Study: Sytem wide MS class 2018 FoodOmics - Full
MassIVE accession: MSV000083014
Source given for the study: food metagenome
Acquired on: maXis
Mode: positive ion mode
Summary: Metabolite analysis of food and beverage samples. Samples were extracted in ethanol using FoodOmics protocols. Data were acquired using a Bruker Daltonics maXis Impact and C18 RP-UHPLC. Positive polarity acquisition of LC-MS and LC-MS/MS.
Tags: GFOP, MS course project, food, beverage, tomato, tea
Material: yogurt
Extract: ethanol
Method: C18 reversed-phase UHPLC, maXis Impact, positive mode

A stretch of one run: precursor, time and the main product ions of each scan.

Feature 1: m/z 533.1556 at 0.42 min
191.039; 36
200.043; 19
263.060; 27
272.064; 32
279.038; 12
281.071; 16
321.050; 20
344.085; 8
353.092; 26
362.097; 100

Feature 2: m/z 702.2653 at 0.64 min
127.036; 4
145.049; 12
163.061; 38
325.114; 14
343.121; 4
362.098; 13
365.105; 100
366.105; 4
644.013; 5

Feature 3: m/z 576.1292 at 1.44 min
192.033; 20
210.045; 33
228.054; 29
236.023; 41
254.033; 100
272.044; 28
327.103; 27
345.111; 29
397.071; 33
415.081; 77

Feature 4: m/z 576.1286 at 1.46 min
192.034; 21
210.045; 32
228.054; 28
236.023; 48
254.034; 100
272.044; 32
327.103; 25
345.112; 23
397.070; 34
415.082; 78

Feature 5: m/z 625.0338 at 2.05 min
477.990; 5
540.006; 12
558.016; 4
622.029; 100
623.032; 18

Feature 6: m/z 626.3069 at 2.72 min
384.276; 3
476.996; 3
477.993; 3
478.991; 5
541.006; 10
559.019; 4
622.031; 8
623.031; 100
624.033; 25

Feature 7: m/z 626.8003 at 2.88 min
175.120; 7
385.255; 20
394.977; 6
541.009; 5
542.008; 10
560.019; 5
622.023; 5
623.034; 41
624.036; 100
625.040; 10

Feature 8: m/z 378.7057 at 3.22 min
172.087; 19
198.066; 7
200.083; 6
216.077; 11
243.088; 100
244.090; 14
359.132; 6
377.145; 34

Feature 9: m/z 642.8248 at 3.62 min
70.067; 4
127.087; 4
155.082; 16
205.082; 8
284.125; 4
302.135; 100
303.138; 16
401.202; 3
528.278; 7
629.326; 3

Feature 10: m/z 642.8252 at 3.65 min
70.066; 6
127.087; 5
155.081; 22
205.083; 10
241.131; 5
269.125; 4
302.135; 100
303.138; 15
528.275; 7
629.326; 6

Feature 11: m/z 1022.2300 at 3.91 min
158.093; 25
183.149; 20
186.088; 73
211.146; 18
226.119; 9
257.162; 12
285.157; 100
286.160; 14
312.194; 21
395.231; 11

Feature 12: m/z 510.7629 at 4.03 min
129.102; 40
146.060; 28
159.092; 24
183.147; 26
186.125; 18
188.072; 100
189.074; 24
205.096; 26
318.181; 14
475.251; 16

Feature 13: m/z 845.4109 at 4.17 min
183.149; 89
184.152; 13
188.071; 14
205.097; 12
211.144; 53
268.166; 11
318.182; 15
415.234; 68
416.239; 18
845.410; 100

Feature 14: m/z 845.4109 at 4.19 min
183.150; 100
184.152; 16
188.070; 15
205.098; 14
211.144; 58
268.166; 12
318.182; 18
415.234; 54
416.236; 13
845.413; 77

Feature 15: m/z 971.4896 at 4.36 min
183.148; 23
211.145; 49
212.102; 13
239.071; 12
325.189; 18
415.233; 48
416.241; 12
810.399; 12
915.446; 12
971.490; 100

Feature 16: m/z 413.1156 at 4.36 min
233.052; 9
251.061; 23
269.073; 30
287.084; 100
288.086; 12
289.078; 13
305.094; 39
341.095; 11
343.113; 5
359.108; 20

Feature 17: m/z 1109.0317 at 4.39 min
183.149; 23
211.144; 32
212.103; 45
415.233; 100
416.238; 23
527.246; 15
950.957; 38
951.463; 35
951.956; 19
1109.030; 54

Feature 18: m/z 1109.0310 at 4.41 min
183.149; 20
211.144; 34
212.104; 59
309.154; 17
415.234; 100
416.239; 25
950.958; 23
951.461; 30
951.971; 20
1109.029; 49

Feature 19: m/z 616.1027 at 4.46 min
86.097; 27
120.079; 47
231.119; 32
333.950; 39
351.964; 35
393.971; 39
455.988; 56
475.991; 29
477.979; 50
540.007; 100

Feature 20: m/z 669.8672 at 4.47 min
86.097; 38
143.118; 24
226.119; 64
244.093; 41
355.163; 100
357.174; 20
358.140; 25
454.229; 82
567.312; 28
624.337; 23

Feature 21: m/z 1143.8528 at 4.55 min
86.098; 12
157.134; 34
183.149; 19
185.128; 33
211.143; 33
300.193; 100
301.195; 16
399.257; 11
413.239; 17
1143.850; 25

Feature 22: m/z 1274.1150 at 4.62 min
211.147; 20
415.234; 71
416.240; 16
534.222; 13
605.255; 22
606.251; 12
690.347; 21
718.339; 52
719.349; 12
1274.114; 100

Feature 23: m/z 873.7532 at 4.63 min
183.149; 70
188.071; 100
205.097; 45
211.144; 50
212.103; 34
415.234; 95
416.239; 26
605.257; 37
718.341; 61
719.343; 28

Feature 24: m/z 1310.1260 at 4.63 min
183.149; 12
211.146; 19
415.234; 69
416.238; 17
534.221; 12
605.258; 25
606.260; 13
690.347; 21
718.343; 44
1310.126; 100

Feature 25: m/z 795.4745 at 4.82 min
129.103; 81
136.075; 97
197.129; 76
199.108; 86
217.133; 88
227.102; 100
231.169; 84
244.166; 81
326.171; 86
795.474; 82

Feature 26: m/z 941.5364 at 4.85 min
136.076; 76
169.133; 22
181.097; 37
197.129; 29
231.171; 21
292.130; 100
421.173; 77
441.308; 32
730.952; 21
941.536; 76

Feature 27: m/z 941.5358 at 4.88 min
86.098; 24
136.075; 79
169.134; 21
181.098; 36
197.128; 23
292.130; 100
340.162; 18
421.175; 67
441.311; 23
941.533; 45

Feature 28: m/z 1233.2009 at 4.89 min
197.129; 51
296.198; 78
340.163; 67
395.267; 53
409.248; 52
638.347; 100
1078.069; 49
1078.564; 52
1079.065; 54
1142.617; 52

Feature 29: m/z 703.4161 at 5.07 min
86.097; 64
136.075; 100
181.097; 30
199.181; 69
211.143; 27
227.175; 75
231.171; 73
292.130; 66
421.172; 42
647.338; 33

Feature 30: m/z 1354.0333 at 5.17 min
136.077; 50
159.090; 20
183.150; 27
211.143; 26
226.121; 22
313.150; 29
415.235; 100
416.236; 29
499.232; 20
662.292; 20
